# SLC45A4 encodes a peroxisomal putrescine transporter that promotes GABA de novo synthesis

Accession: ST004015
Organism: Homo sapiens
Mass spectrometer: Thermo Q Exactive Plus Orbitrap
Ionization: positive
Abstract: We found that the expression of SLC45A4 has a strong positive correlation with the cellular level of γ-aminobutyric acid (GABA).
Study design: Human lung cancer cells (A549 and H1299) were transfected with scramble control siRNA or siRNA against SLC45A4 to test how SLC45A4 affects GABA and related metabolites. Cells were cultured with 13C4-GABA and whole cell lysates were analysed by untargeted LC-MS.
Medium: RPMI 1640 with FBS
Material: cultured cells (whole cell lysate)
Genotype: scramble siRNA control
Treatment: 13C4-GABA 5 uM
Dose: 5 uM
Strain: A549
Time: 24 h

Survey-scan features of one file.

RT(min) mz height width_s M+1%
6.67 573.463 1.1e5 4 -
6.67 151.096 9.7e4 3 -
6.68 912.951 1.5e5 5 -
6.68 768.437 2.1e5 6 -
6.68 891.440 1.9e5 4 -
6.68 673.996 1.2e5 2 -
6.68 308.990 1.1e5 2 -
6.69 699.964 1.4e5 5 -
6.69 364.952 9.4e4 11 -
6.69 392.347 2.7e5 13 -
6.69 748.946 1.9e5 10 -
6.69 707.943 1.8e5 3 -
6.69 686.923 1.8e5 4 -
6.69 79.022 1.6e5 8 -
6.69 629.942 1.5e5 6 -
6.69 469.448 1.4e5 4 -
6.69 494.014 1.4e5 12 -
6.69 830.951 1.1e5 2 -
6.69 552.439 9.3e4 2 -
6.69 412.970 8.5e4 3 -
6.70 696.956 2.5e5 9 -
6.70 271.980 2.0e5 14 -
6.70 810.916 1.8e5 9 -
6.70 832.897 1.7e5 6 -
6.70 592.938 1.5e5 6 -
6.70 107.967 1.5e5 19 -
6.70 791.895 1.4e5 5 -
6.70 891.937 1.2e5 5 -
6.70 860.961 1.0e5 6 -
6.71 533.908 2.7e5 5 -
6.71 331.003 2.4e5 12 -
6.71 271.972 1.8e5 14 -
6.71 705.955 1.6e5 8 -
6.71 554.998 1.4e5 3 -
6.71 286.970 1.4e5 6 -
6.71 873.897 1.3e5 3 -
6.71 518.013 1.3e5 3 -
6.71 914.899 1.3e5 3 -
6.71 285.975 8.2e4 6 -
6.71 861.917 2.8e5 6 -
